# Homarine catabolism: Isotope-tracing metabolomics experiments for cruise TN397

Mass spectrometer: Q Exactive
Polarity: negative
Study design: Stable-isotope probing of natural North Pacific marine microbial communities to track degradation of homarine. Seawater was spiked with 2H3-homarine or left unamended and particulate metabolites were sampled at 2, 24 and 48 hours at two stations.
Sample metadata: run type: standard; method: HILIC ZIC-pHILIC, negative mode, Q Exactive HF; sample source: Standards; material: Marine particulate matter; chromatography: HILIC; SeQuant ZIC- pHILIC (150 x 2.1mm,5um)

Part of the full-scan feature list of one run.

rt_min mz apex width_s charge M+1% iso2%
8.36 93.045 3.8e4 10 - - -
8.38 174.078 7.6e4 19 - - -
8.38 110.024 5.7e4 17 - - -
8.38 105.018 4.9e4 5 - - -
8.38 211.912 4.7e4 5 - - -
8.39 151.025 1.2e5 13 - - -
8.39 61.027 1.0e5 13 - - -
8.39 150.030 7.0e4 16 - - -
8.42 315.096 6.1e4 23 - - -
8.42 275.104 5.4e4 13 - - -
8.44 61.017 3.4e5 10 - - -
8.44 61.002 2.1e5 13 - - -
8.44 235.953 8.6e4 36 - - -
8.46 122.071 5.3e4 14 - - -
8.47 294.118 4.6e5 21 - - -
8.47 80.011 3.6e4 9 - - -
8.49 128.034 1.5e5 24 - - -
8.49 286.912 7.1e4 8 - - -
8.50 146.053 1.1e5 17 - - -
8.52 76.987 1.4e5 25 - - -
8.52 93.020 6.8e4 20 - - -
8.52 209.934 6.6e4 10 - - -
8.52 68.024 6.5e4 11 - - -
8.52 295.120 6.3e4 16 - - -
8.52 123.067 5.5e4 7 - - -
8.52 157.011 5.1e4 4 - - -
8.52 80.024 4.6e4 5 - - -
8.53 210.931 2.4e5 9 - - -
8.53 214.080 9.0e4 23 - - -
8.53 246.057 8.2e4 8 - - -
8.53 158.016 3.7e4 7 - - -
8.55 98.966 2.5e5 17 - - -
8.55 134.894 1.3e5 10 - - -
8.55 130.956 4.5e4 8 - - -
8.56 61.027 1.1e5 19 - - -
8.56 257.939 1.0e5 4 - - -
8.56 94.040 5.9e4 17 - - -
8.56 137.046 5.3e4 6 - - -
8.56 134.960 4.9e4 12 - - -
8.58 120.019 6.4e4 23 - - -
